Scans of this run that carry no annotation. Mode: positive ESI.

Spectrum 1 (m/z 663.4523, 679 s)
No.  m/e  Rel. Int.
1  663.453  999
2  233.171  796
3  117.087  555
4  491.325  473
5  621.419  468
6  607.412  442
7  505.334  434
8  563.377  424
9  447.295  399
10  186.123  392
11  375.234  383
12  433.278  363
13  175.130  358
14  389.253  346

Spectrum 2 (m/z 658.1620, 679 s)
No.  m/e  Rel. Int.
1  117.087  999
2  175.131  755
3  291.218  562
4  447.294  408
5  233.171  401
6  157.121  384
7  621.422  383
8  389.253  349
9  115.072  327
10  505.337  294
11  375.234  278
12  433.276  268
13  607.405  247
14  108.081  244

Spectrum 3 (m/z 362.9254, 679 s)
No.  m/e  Rel. Int.
1  105.030  999
2  163.075  169
3  107.038  104
4  261.113  85
5  90.972  78
6  161.015  78
7  164.077  71
8  106.030  62
9  159.028  55
10  255.176  55
11  87.973  54

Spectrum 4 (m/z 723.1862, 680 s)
No.  m/e  Rel. Int.
1  117.087  999
2  175.129  946
3  233.171  769
4  115.073  408
5  157.118  382
6  99.075  305
7  291.216  300
8  177.110  270
9  133.082  255
10  186.119  220
11  389.252  205
12  405.247  203
13  621.415  190
14  505.325  177

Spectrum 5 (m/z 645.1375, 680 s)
No.  m/e  Rel. Int.
1  117.086  999
2  447.291  915
3  563.380  775
4  621.420  681
5  233.170  614
6  175.131  576
7  505.336  487
8  389.252  361
9  622.426  360
10  157.117  344
11  467.304  310
12  390.254  285
13  115.071  249
14  215.142  239

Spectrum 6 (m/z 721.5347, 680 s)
No.  m/e  Rel. Int.
1  175.130  999
2  117.088  941
3  233.173  773
4  157.119  720
5  291.220  464
6  115.071  332
7  477.301  273
8  349.254  268
9  468.296  258
10  439.280  231
11  681.441  230
12  215.161  222
13  565.350  217
14  505.347  214

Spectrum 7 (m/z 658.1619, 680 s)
No.  m/e  Rel. Int.
1  233.173  999
2  157.121  793
3  117.088  716
4  175.130  633
5  447.291  559
6  389.250  481
7  115.071  448
8  563.370  392
9  291.217  374
10  549.362  320
11  621.420  286
12  302.205  279
13  226.948  263
14  237.156  260

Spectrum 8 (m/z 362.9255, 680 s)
No.  m/e  Rel. Int.
1  105.028  999
2  163.073  306
3  158.961  175
4  216.918  97
5  164.114  94
6  105.054  93
7  149.124  81
8  320.184  68
9  106.032  67
10  315.215  67
11  90.974  51
12  243.098  50

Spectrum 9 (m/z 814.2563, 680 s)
No.  m/e  Rel. Int.
1  175.129  999
2  233.173  898
3  157.119  642
4  117.086  455
5  115.070  359
6  133.082  338
7  444.798  201
8  291.219  192
9  159.135  180
10  219.154  167
11  337.104  167
12  312.301  159
13  514.382  158
14  349.253  153

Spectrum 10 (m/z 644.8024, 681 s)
No.  m/e  Rel. Int.
1  447.291  999
2  175.129  789
3  233.174  733
4  117.087  715
5  621.420  685
6  505.336  629
7  563.378  556
8  389.249  541
9  186.121  517
10  157.119  407
11  115.072  326
12  331.210  307
13  215.143  286
14  622.420  259

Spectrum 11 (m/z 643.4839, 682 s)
No.  m/e  Rel. Int.
1  621.418  999
2  175.129  913
3  233.173  855
4  447.295  832
5  389.246  821
6  117.087  728
7  563.377  628
8  505.340  628
9  115.071  457
10  503.316  436
11  331.220  427
12  157.118  411
13  215.143  373
14  291.213  360

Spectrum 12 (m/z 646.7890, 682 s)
No.  m/e  Rel. Int.
1  337.103  999
2  447.295  246
3  505.334  193
4  233.174  180
5  117.087  177
6  175.130  153
7  621.418  126
8  389.249  122
9  157.119  119
10  563.379  114
11  448.297  69
12  291.215  69
13  380.244  69
14  564.380  68

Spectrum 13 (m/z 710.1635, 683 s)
No.  m/e  Rel. Int.
1  365.135  999
2  366.140  302
3  233.172  124
4  117.086  68
5  175.131  58
6  447.292  47
7  291.215  39
8  186.121  39
9  679.455  37
10  367.144  32
11  563.376  32
12  226.949  30

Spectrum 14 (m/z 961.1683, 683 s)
No.  m/e  Rel. Int.
1  958.690  999
2  961.172  709
3  958.185  682
4  959.183  594
5  244.166  565
6  273.186  503
7  175.128  463
8  186.121  350
9  157.120  213
10  389.251  211
11  853.583  198
12  621.419  197
13  233.174  194
14  264.182  192

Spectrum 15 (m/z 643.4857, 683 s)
No.  m/e  Rel. Int.
1  175.130  999
2  233.172  904
3  447.292  660
4  505.335  636
5  117.087  544
6  186.121  510
7  621.423  492
8  157.119  471
9  215.144  468
10  291.214  458
11  389.251  451
12  563.374  392
13  115.071  356
14  409.267  285

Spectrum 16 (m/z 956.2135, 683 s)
No.  m/e  Rel. Int.
1  956.216  999
2  175.130  903
3  117.086  610
4  233.175  555
5  115.071  531
6  186.120  491
7  367.269  476
8  302.705  457
9  291.215  436
10  737.502  393
11  563.375  384
12  302.207  358
13  244.163  354
14  299.722  323

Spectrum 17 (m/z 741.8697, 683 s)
No.  m/e  Rel. Int.
1  175.128  999
2  233.173  690
3  157.118  679
4  447.290  551
5  117.087  545
6  389.252  385
7  505.332  367
8  99.078  360
9  115.073  358
10  679.452  330
11  432.261  317
12  519.327  317
13  331.230  317
14  291.213  312

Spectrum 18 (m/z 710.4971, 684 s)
No.  m/e  Rel. Int.
1  365.134  999
2  366.137  333
3  175.130  170
4  117.086  134
5  233.170  123
6  157.120  70
7  505.333  53
8  447.293  48
9  563.378  48
10  637.418  41
11  695.445  41
12  99.075  40
13  651.428  39
14  405.241  39

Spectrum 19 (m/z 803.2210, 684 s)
No.  m/e  Rel. Int.
1  175.130  999
2  117.087  804
3  233.173  771
4  803.222  541
5  157.120  402
6  302.205  337
7  291.213  320
8  244.168  315
9  496.333  314
10  737.504  268
11  99.075  239
12  679.458  239
13  409.257  236
14  101.091  230

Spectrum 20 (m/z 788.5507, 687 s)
No.  m/e  Rel. Int.
1  175.131  999
2  233.174  679
3  157.122  678
4  117.087  592
5  159.135  319
6  445.225  307
7  767.521  290
8  419.263  258
9  407.297  245
10  133.082  242
11  215.162  219
12  230.152  194
13  695.462  192
14  206.139  190

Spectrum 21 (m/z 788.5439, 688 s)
No.  m/e  Rel. Int.
1  233.173  999
2  175.130  779
3  117.086  692
4  157.119  478
5  445.230  294
6  99.075  269
7  244.162  245
8  177.110  236
9  115.071  230
10  709.466  207
11  215.159  194
12  349.255  191
13  737.508  176
14  291.218  176

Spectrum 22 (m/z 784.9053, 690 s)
No.  m/e  Rel. Int.
1  233.171  999
2  175.130  876
3  117.087  621
4  157.119  469
5  291.215  310
6  337.101  299
7  115.071  278
8  445.227  245
9  99.080  231
10  177.106  230
11  349.258  220
12  767.521  202
13  234.180  191
14  338.111  188

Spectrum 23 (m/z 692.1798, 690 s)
No.  m/e  Rel. Int.
1  117.087  999
2  175.130  792
3  233.171  705
4  291.215  588
5  505.335  459
6  389.251  386
7  157.119  383
8  215.145  285
9  563.372  277
10  503.312  273
11  477.310  254
12  535.340  246
13  99.075  245
14  349.256  240

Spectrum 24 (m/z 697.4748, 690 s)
No.  m/e  Rel. Int.
1  697.464  999
2  175.129  846
3  117.086  726
4  233.173  538
5  186.120  489
6  447.294  333
7  424.270  289
8  115.068  277
9  477.299  255
10  361.221  254
11  482.310  248
12  460.301  241
13  177.109  236
14  337.107  229

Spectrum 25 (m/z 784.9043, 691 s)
No.  m/e  Rel. Int.
1  233.171  999
2  117.089  905
3  175.130  659
4  157.118  548
5  337.103  333
6  235.157  251
7  407.299  239
8  465.341  224
9  445.233  216
10  291.217  185
11  549.362  184
12  192.155  183
13  215.161  183
14  186.119  179

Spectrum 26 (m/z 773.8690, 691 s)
No.  m/e  Rel. Int.
1  117.086  999
2  233.171  768
3  175.130  750
4  157.117  488
5  226.949  326
6  115.071  308
7  99.075  300
8  244.162  297
9  447.290  297
10  176.135  282
11  215.157  282
12  186.121  250
13  491.328  214
14  197.110  208

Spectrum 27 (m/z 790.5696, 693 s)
No.  m/e  Rel. Int.
1  175.130  999
2  233.174  659
3  117.087  578
4  157.120  420
5  215.142  408
6  115.071  402
7  291.213  369
8  788.214  254
9  446.227  247
10  788.550  234
11  535.335  231
12  787.871  219
13  681.455  214
14  177.110  208

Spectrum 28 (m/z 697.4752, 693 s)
No.  m/e  Rel. Int.
1  697.472  999
2  117.086  783
3  157.118  744
4  175.130  744
5  233.170  643
6  563.373  443
7  389.249  420
8  186.120  419
9  477.297  334
10  679.465  318
11  447.291  296
12  535.344  285
13  505.337  270
14  291.218  265

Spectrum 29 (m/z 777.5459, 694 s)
No.  m/e  Rel. Int.
1  233.172  999
2  775.183  879
3  775.521  873
4  175.129  748
5  117.089  739
6  157.121  550
7  774.842  434
8  291.217  410
9  549.358  399
10  409.267  372
11  226.946  310
12  447.290  300
13  665.451  296
14  777.557  295

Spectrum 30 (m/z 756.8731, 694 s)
No.  m/e  Rel. Int.
1  175.128  999
2  445.231  458
3  233.171  454
4  115.072  397
5  157.120  365
6  291.216  282
7  446.234  222
8  389.265  220
9  621.416  192
10  756.875  188
11  99.076  181
12  247.826  174
13  166.126  170
14  349.254  165

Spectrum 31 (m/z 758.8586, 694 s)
No.  m/e  Rel. Int.
1  175.129  999
2  233.172  788
3  445.231  583
4  117.087  550
5  115.073  370
6  157.117  346
7  176.134  312
8  389.252  312
9  447.290  274
10  621.420  266
11  234.173  261
12  737.487  240
13  679.456  221
14  215.162  220

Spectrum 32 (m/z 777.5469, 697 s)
No.  m/e  Rel. Int.
1  775.523  999
2  775.187  886
3  175.128  737
4  117.087  634
5  774.858  488
6  233.173  443
7  775.858  413
8  226.949  342
9  409.264  300
10  679.458  271
11  157.119  244
12  215.149  240
13  115.072  239
14  505.325  219

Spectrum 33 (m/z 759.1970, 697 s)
No.  m/e  Rel. Int.
1  175.129  999
2  233.173  679
3  117.087  606
4  157.118  525
5  445.229  447
6  291.213  334
7  505.334  257
8  115.070  253
9  679.463  248
10  737.491  224
11  186.119  221
12  215.147  205
13  680.467  168
14  447.293  160

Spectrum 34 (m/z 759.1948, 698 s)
No.  m/e  Rel. Int.
1  175.130  999
2  117.087  899
3  115.070  639
4  157.120  605
5  445.234  529
6  233.170  421
7  273.183  388
8  447.293  381
9  679.451  318
10  215.156  284
11  737.507  226
12  291.216  221
13  563.378  212
14  99.075  210

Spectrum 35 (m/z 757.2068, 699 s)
No.  m/e  Rel. Int.
1  233.172  999
2  175.130  962
3  117.086  874
4  157.119  767
5  291.214  569
6  99.076  485
7  445.230  383
8  115.071  345
9  244.166  293
10  389.250  251
11  621.418  251
12  447.295  243
13  563.375  232
14  679.468  227

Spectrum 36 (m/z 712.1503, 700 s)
No.  m/e  Rel. Int.
1  712.144  999
2  337.103  913
3  157.117  770
4  365.137  757
5  197.114  753
6  366.137  708
7  175.130  645
8  233.171  636
9  447.293  633
10  133.082  590
11  117.087  509
12  367.137  478
13  115.070  474
14  475.303  439

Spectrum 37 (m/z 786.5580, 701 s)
No.  m/e  Rel. Int.
1  233.173  999
2  117.087  790
3  157.118  788
4  115.073  492
5  175.130  426
6  99.074  309
7  389.246  299
8  349.184  287
9  337.099  265
10  244.165  243
11  445.230  238
12  186.120  232
13  291.215  213
14  215.159  213

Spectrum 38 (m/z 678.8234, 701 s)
No.  m/e  Rel. Int.
1  365.134  999
2  337.102  486
3  366.137  180
4  338.106  84
5  367.141  44
6  233.171  37

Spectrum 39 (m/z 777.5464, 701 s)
No.  m/e  Rel. Int.
1  775.185  999
2  774.848  876
3  775.519  843
4  775.849  579
5  233.169  531
6  117.089  397
7  175.130  374
8  621.417  365
9  215.143  328
10  244.162  302
11  489.323  283
12  273.183  277
13  159.136  275
14  157.120  262

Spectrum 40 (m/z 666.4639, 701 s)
No.  m/e  Rel. Int.
1  175.130  999
2  117.088  567
3  447.291  531
4  389.249  510
5  233.173  470
6  563.374  454
7  505.333  412
8  226.949  339
9  438.288  337
10  621.414  312
11  291.214  270
12  197.115  245
13  215.145  236
14  115.069  216

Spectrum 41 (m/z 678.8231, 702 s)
No.  m/e  Rel. Int.
1  365.134  999
2  337.103  483
3  366.137  165
4  338.105  86
5  117.087  37
6  175.131  31

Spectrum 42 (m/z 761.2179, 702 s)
No.  m/e  Rel. Int.
1  233.173  999
2  175.130  972
3  157.118  888
4  445.230  758
5  117.088  618
6  679.451  513
7  291.217  500
8  447.293  452
9  621.421  449
10  389.249  375
11  563.378  373
12  186.123  372
13  737.498  341
14  505.334  336

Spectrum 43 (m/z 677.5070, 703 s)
No.  m/e  Rel. Int.
1  365.134  999
2  337.103  500
3  366.137  175
4  338.105  67
5  175.128  43
6  233.172  41
7  157.120  31

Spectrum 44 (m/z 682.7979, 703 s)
No.  m/e  Rel. Int.
1  365.134  999
2  337.102  484
3  366.138  455
4  338.106  205
5  367.138  107
6  682.792  77
7  447.296  43
8  175.130  42
9  563.379  41
10  117.089  40
11  233.172  38
12  389.250  36
13  215.143  32
14  505.338  32

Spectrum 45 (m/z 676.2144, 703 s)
No.  m/e  Rel. Int.
1  365.134  999
2  337.103  446
3  366.137  105
4  175.128  49
5  117.087  46
6  233.170  45
7  338.107  44
8  226.949  35
9  115.071  32

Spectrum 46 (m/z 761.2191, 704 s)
No.  m/e  Rel. Int.
1  233.173  999
2  175.130  898
3  117.087  638
4  157.118  509
5  447.296  500
6  505.337  445
7  737.500  421
8  273.181  411
9  438.287  354
10  445.227  347
11  679.461  333
12  467.812  319
13  563.373  306
14  680.472  298

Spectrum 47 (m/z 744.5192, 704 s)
No.  m/e  Rel. Int.
1  233.170  999
2  175.132  971
3  157.121  622
4  99.076  552
5  117.087  538
6  87.040  350
7  115.072  300
8  739.478  273
9  226.948  266
10  133.079  258
11  291.208  250
12  147.099  229
13  621.419  228
14  215.161  227

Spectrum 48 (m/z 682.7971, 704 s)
No.  m/e  Rel. Int.
1  365.134  999
2  337.103  478
3  366.138  435
4  338.107  224
5  682.797  88
6  367.137  60
7  447.288  49
8  175.129  48
9  339.109  41
10  291.213  41
11  621.420  37
12  233.174  37
13  157.120  32

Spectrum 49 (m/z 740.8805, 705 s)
No.  m/e  Rel. Int.
1  233.173  999
2  117.090  558
3  175.129  472
4  115.073  387
5  291.211  335
6  197.111  278
7  157.119  269
8  99.075  246
9  226.949  239
10  133.082  218
11  243.157  208
12  159.136  199
13  371.231  161
14  217.180  150

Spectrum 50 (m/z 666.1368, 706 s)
No.  m/e  Rel. Int.
1  447.294  999
2  117.086  970
3  233.173  965
4  175.130  916
5  389.250  641
6  505.334  622
7  621.417  415
8  157.119  390
9  563.371  351
10  215.146  345
11  331.210  318
12  226.948  317
13  186.124  313
14  409.266  312

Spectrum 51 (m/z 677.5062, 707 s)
No.  m/e  Rel. Int.
1  365.134  999
2  337.103  500
3  366.138  181
4  338.106  62
5  175.130  38
6  233.173  37
7  447.297  33

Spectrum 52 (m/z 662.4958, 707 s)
No.  m/e  Rel. Int.
1  175.130  999
2  117.086  839
3  505.333  659
4  447.295  586
5  233.173  566
6  621.421  423
7  389.253  394
8  563.379  394
9  186.119  302
10  157.118  267
11  226.949  262
12  331.207  261
13  115.073  236
14  390.251  229

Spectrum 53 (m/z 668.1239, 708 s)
No.  m/e  Rel. Int.
1  668.121  999
2  447.290  693
3  505.330  480
4  226.947  460
5  438.285  414
6  389.251  412
7  380.247  403
8  186.121  377
9  621.414  367
10  563.380  329
11  564.378  321
12  331.205  296
13  409.268  279
14  233.177  272

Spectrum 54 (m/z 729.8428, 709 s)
No.  m/e  Rel. Int.
1  117.086  999
2  233.170  779
3  175.132  764
4  157.119  586
5  99.077  476
6  115.070  406
7  291.214  336
8  389.256  320
9  405.244  263
10  447.290  237
11  409.264  229
12  726.466  229
13  429.279  226
14  463.287  223

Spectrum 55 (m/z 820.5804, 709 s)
No.  m/e  Rel. Int.
1  175.130  999
2  157.120  518
3  233.173  504
4  117.089  364
5  349.255  244
6  679.457  200
7  291.213  183
8  115.071  180
9  816.718  156
10  191.122  155
11  186.120  151
12  206.131  148
13  426.797  141
14  555.342  131

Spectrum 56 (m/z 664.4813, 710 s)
No.  m/e  Rel. Int.
1  117.087  999
2  447.289  959
3  175.128  888
4  233.172  725
5  505.330  640
6  563.377  584
7  621.414  547
8  215.142  471
9  273.186  444
10  389.248  434
11  186.121  406
12  467.307  359
13  506.335  326
14  291.210  316

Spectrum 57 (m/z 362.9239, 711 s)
No.  m/e  Rel. Int.
1  105.029  999
2  163.073  490
3  158.960  176
4  106.033  170
5  164.071  84
6  320.148  65
7  244.097  64
8  77.030  51
9  77.061  47
10  90.970  45

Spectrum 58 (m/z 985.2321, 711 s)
No.  m/e  Rel. Int.
1  985.240  999
2  175.128  963
3  117.085  682
4  291.210  574
5  505.862  565
6  233.173  544
7  157.118  518
8  176.132  518
9  226.947  518
10  447.290  515
11  186.121  475
12  309.234  432
13  563.382  414
14  621.409  410

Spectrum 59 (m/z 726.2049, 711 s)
No.  m/e  Rel. Int.
1  117.088  999
2  233.172  860
3  175.131  722
4  291.214  342
5  115.071  253
6  405.241  220
7  463.284  202
8  637.420  193
9  216.918  176
10  505.333  174
11  226.952  162
12  388.245  159
13  679.451  159
14  133.086  155

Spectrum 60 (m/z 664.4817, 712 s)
No.  m/e  Rel. Int.
1  233.172  999
2  175.129  980
3  117.087  867
4  447.292  841
5  389.249  719
6  563.377  691
7  621.415  601
8  505.332  570
9  186.121  475
10  273.182  398
11  157.117  372
12  467.306  344
13  291.215  326
14  409.272  324

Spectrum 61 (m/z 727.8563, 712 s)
No.  m/e  Rel. Int.
1  233.171  999
2  175.129  915
3  117.087  866
4  679.461  314
5  447.291  300
6  157.121  290
7  115.071  284
8  477.306  282
9  405.239  252
10  419.265  243
11  118.091  236
12  563.372  229
13  389.248  227
14  475.300  219

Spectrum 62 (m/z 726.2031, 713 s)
No.  m/e  Rel. Int.
1  175.129  999
2  117.088  545
3  233.170  497
4  157.120  433
5  447.286  269
6  159.132  217
7  563.367  216
8  291.215  208
9  173.116  206
10  244.162  201
11  99.076  191
12  226.952  189
13  87.040  188
14  365.133  183

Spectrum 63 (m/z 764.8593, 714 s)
No.  m/e  Rel. Int.
1  764.856  999
2  175.128  745
3  233.172  679
4  563.375  613
5  505.327  528
6  117.087  492
7  389.246  492
8  447.291  491
9  737.498  479
10  157.119  473
11  467.303  431
12  302.207  421
13  761.184  419
14  438.282  417

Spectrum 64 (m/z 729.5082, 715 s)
No.  m/e  Rel. Int.
1  117.088  999
2  175.131  790
3  233.173  753
4  157.118  576
5  695.449  429
6  115.072  337
7  533.341  335
8  463.283  319
9  215.159  295
10  99.076  290
11  191.127  274
12  680.460  246
13  563.380  244
14  723.509  237

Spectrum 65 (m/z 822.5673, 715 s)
No.  m/e  Rel. Int.
1  117.085  999
2  175.129  896
3  233.171  829
4  157.120  819
5  291.214  394
6  215.160  371
7  115.070  301
8  820.581  294
9  480.330  241
10  621.428  234
11  820.938  217
12  191.124  204
13  349.253  201
14  281.178  188

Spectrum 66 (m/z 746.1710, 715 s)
No.  m/e  Rel. Int.
1  746.168  999
2  157.121  456
3  117.087  415
4  233.173  381
5  175.130  364
6  449.271  328
7  621.415  271
8  206.137  228
9  505.329  228
10  245.155  223
11  291.216  219
12  108.079  209
13  563.371  203
14  430.918  202

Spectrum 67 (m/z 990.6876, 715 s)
No.  m/e  Rel. Int.
1  987.710  999
2  990.683  833
3  988.213  497
4  987.208  453
5  988.723  378
6  233.175  335
7  157.119  317
8  175.126  312
9  621.413  297
10  244.161  225
11  911.645  180
12  853.578  170
13  302.208  169
14  215.142  161

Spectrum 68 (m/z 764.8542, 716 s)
No.  m/e  Rel. Int.
1  447.292  999
2  233.171  914
3  764.863  822
4  621.415  803
5  175.129  797
6  737.503  724
7  117.086  662
8  496.327  639
9  186.118  545
10  505.329  535
11  563.378  505
12  679.454  501
13  389.251  493
14  115.070  413

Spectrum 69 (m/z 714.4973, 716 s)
No.  m/e  Rel. Int.
1  117.087  999
2  233.176  773
3  175.128  772
4  157.119  474
5  679.456  264
6  244.160  263
7  709.483  235
8  477.304  227
9  505.333  214
10  487.328  200
11  137.104  194
12  273.202  187
13  115.071  185
14  186.121  184

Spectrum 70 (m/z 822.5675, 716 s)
No.  m/e  Rel. Int.
1  117.088  999
2  175.130  689
3  157.118  603
4  233.175  572
5  822.576  481
6  99.079  431
7  291.211  430
8  820.918  381
9  115.072  302
10  159.132  299
11  273.202  264
12  215.159  236
13  244.160  233
14  176.132  220

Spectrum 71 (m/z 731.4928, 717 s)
No.  m/e  Rel. Int.
1  731.494  999
2  157.118  729
3  175.129  549
4  115.072  471
5  233.174  451
6  447.292  344
7  621.417  334
8  186.122  326
9  194.118  321
10  475.300  286
11  521.329  256
12  563.383  243
13  389.245  240
14  252.163  238

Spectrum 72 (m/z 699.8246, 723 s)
No.  m/e  Rel. Int.
1  175.130  999
2  233.173  734
3  117.089  443
4  447.290  380
5  226.950  344
6  362.929  250
7  488.316  233
8  679.461  228
9  448.295  216
10  215.161  215
11  349.257  203
12  683.433  199
13  505.333  187
14  133.081  174

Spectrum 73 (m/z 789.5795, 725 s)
No.  m/e  Rel. Int.
1  117.087  999
2  175.130  717
3  157.119  603
4  233.173  343
5  445.235  311
6  115.068  257
7  133.080  250
8  226.948  247
9  291.213  236
10  407.300  233
11  562.364  232
12  176.134  218
13  147.098  208
14  753.482  185

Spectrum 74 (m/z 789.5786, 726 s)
No.  m/e  Rel. Int.
1  175.129  999
2  117.088  546
3  157.119  413
4  233.172  386
5  291.214  332
6  445.228  303
7  737.505  258
8  115.070  234
9  133.082  195
10  349.257  194
11  101.093  158
12  764.524  153
13  186.117  145
14  477.299  144

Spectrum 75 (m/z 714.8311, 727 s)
No.  m/e  Rel. Int.
1  175.130  999
2  233.172  711
3  117.088  585
4  157.118  514
5  419.259  460
6  186.123  440
7  291.214  430
8  115.070  420
9  621.406  403
10  389.247  335
11  709.468  332
12  651.426  312
13  215.143  300
14  593.388  283

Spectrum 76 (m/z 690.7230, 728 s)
No.  m/e  Rel. Int.
1  117.085  999
2  175.131  853
3  233.170  699
4  291.216  453
5  667.448  439
6  157.117  390
7  337.099  349
8  389.241  344
9  115.073  342
10  687.134  329
11  186.122  317
12  641.360  315
13  151.093  279
14  349.186  269

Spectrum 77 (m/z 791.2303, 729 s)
No.  m/e  Rel. Int.
1  175.130  999
2  233.172  905
3  157.120  711
4  117.087  661
5  291.214  602
6  133.083  282
7  791.226  235
8  177.108  229
9  206.137  225
10  767.512  225
11  215.150  217
12  447.286  213
13  352.892  205
14  769.498  201

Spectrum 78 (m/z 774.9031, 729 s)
No.  m/e  Rel. Int.
1  233.172  999
2  175.131  700
3  117.086  662
4  226.945  305
5  563.378  300
6  157.117  204
7  291.213  181
8  349.258  179
9  723.480  165
10  101.091  157
11  737.496  145
12  216.133  142
13  237.173  137
14  337.104  134

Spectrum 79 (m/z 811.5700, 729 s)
No.  m/e  Rel. Int.
1  809.209  999
2  808.875  587
3  117.084  398
4  157.119  394
5  233.172  371
6  809.884  369
7  809.533  355
8  337.110  299
9  175.130  290
10  361.215  226
11  362.923  216
12  311.287  185
13  115.074  157
14  283.269  157

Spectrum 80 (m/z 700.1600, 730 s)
No.  m/e  Rel. Int.
1  175.129  999
2  117.087  826
3  233.172  755
4  115.073  560
5  291.215  547
6  215.144  456
7  389.250  451
8  157.119  443
9  505.334  411
10  447.293  408
11  430.912  375
12  375.239  332
13  607.406  328
14  679.466  319

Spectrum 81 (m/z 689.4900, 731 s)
No.  m/e  Rel. Int.
1  117.087  999
2  686.805  830
3  313.271  744
4  687.137  692
5  687.475  670
6  175.129  647
7  687.813  623
8  291.217  410
9  239.230  329
10  420.887  310
11  233.172  282
12  433.272  279
13  417.765  266
14  331.249  259

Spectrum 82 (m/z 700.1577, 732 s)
No.  m/e  Rel. Int.
1  175.130  999
2  233.173  884
3  226.949  598
4  157.118  544
5  621.413  437
6  375.236  413
7  679.462  404
8  362.926  362
9  389.248  347
10  447.295  315
11  117.089  281
12  665.450  262
13  431.274  261
14  505.337  249

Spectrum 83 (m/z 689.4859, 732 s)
No.  m/e  Rel. Int.
1  687.462  999
2  175.129  947
3  686.797  864
4  233.173  809
5  687.803  776
6  117.084  715
7  687.131  709
8  313.270  554
9  226.946  390
10  686.452  320
11  563.378  305
12  447.278  290
13  609.377  263
14  339.288  233

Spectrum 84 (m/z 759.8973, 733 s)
No.  m/e  Rel. Int.
1  175.130  999
2  233.173  852
3  117.086  765
4  157.120  568
5  215.142  513
6  445.231  424
7  737.498  412
8  679.459  396
9  447.288  395
10  115.072  381
11  563.379  381
12  505.338  353
13  389.256  340
14  621.418  281

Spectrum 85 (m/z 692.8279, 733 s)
No.  m/e  Rel. Int.
1  117.088  999
2  291.212  830
3  420.887  795
4  226.948  688
5  352.898  529
6  233.173  433
7  337.112  414
8  595.370  387
9  159.135  386
10  375.232  338
11  391.257  338
12  175.127  319
13  218.915  317
14  349.248  314

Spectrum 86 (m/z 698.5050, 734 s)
No.  m/e  Rel. Int.
1  117.087  999
2  233.173  937
3  175.129  889
4  157.119  607
5  447.296  525
6  505.332  386
7  563.374  361
8  607.400  335
9  621.420  324
10  525.351  319
11  337.105  285
12  291.211  284
13  491.320  284
14  433.279  278

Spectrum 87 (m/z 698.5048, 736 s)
No.  m/e  Rel. Int.
1  233.171  999
2  175.129  931
3  117.087  849
4  157.118  506
5  389.252  481
6  679.457  411
7  447.291  398
8  115.070  395
9  226.947  378
10  433.278  348
11  215.143  331
12  186.121  318
13  665.447  309
14  291.218  301

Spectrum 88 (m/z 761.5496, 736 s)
No.  m/e  Rel. Int.
1  233.172  999
2  175.131  741
3  117.088  637
4  157.119  541
5  99.075  455
6  505.336  404
7  679.456  361
8  291.216  349
9  445.232  344
10  563.371  297
11  447.294  289
12  737.499  264
13  186.121  254
14  467.307  252

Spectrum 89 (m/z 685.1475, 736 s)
No.  m/e  Rel. Int.
1  175.131  999
2  679.459  958
3  117.088  892
4  389.252  675
5  233.171  670
6  447.289  592
7  563.381  542
8  186.121  458
9  505.331  439
10  467.308  416
11  438.285  378
12  115.070  375
13  157.119  361
14  621.412  360

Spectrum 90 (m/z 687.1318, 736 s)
No.  m/e  Rel. Int.
1  175.130  999
2  687.135  977
3  389.250  745
4  233.170  670
5  467.303  609
6  447.294  593
7  563.374  587
8  117.086  543
9  505.337  520
10  115.072  484
11  621.419  446
12  186.121  422
13  438.293  415
14  496.322  408

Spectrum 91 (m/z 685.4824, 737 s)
No.  m/e  Rel. Int.
1  233.169  999
2  389.253  826
3  447.290  772
4  175.129  656
5  117.087  647
6  157.119  559
7  563.375  543
8  621.418  519
9  679.456  514
10  505.330  485
11  115.071  473
12  215.143  440
13  244.162  386
14  273.183  310

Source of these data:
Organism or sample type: Mus musculus
Acquired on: maXis
Preparation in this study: Feces extracted overnight in 70:30 methanol-water, homogenized; C18 HPLC or UPLC with water-acetonitrile 0.1% formic acid gradient; Bruker maXis qTOF, positive-ion data-dependent MS/MS.
Strain: C57BL/6NHsd
Material: feces
Title: Letrozole Treated Mice Fecal Metabolome
Accession: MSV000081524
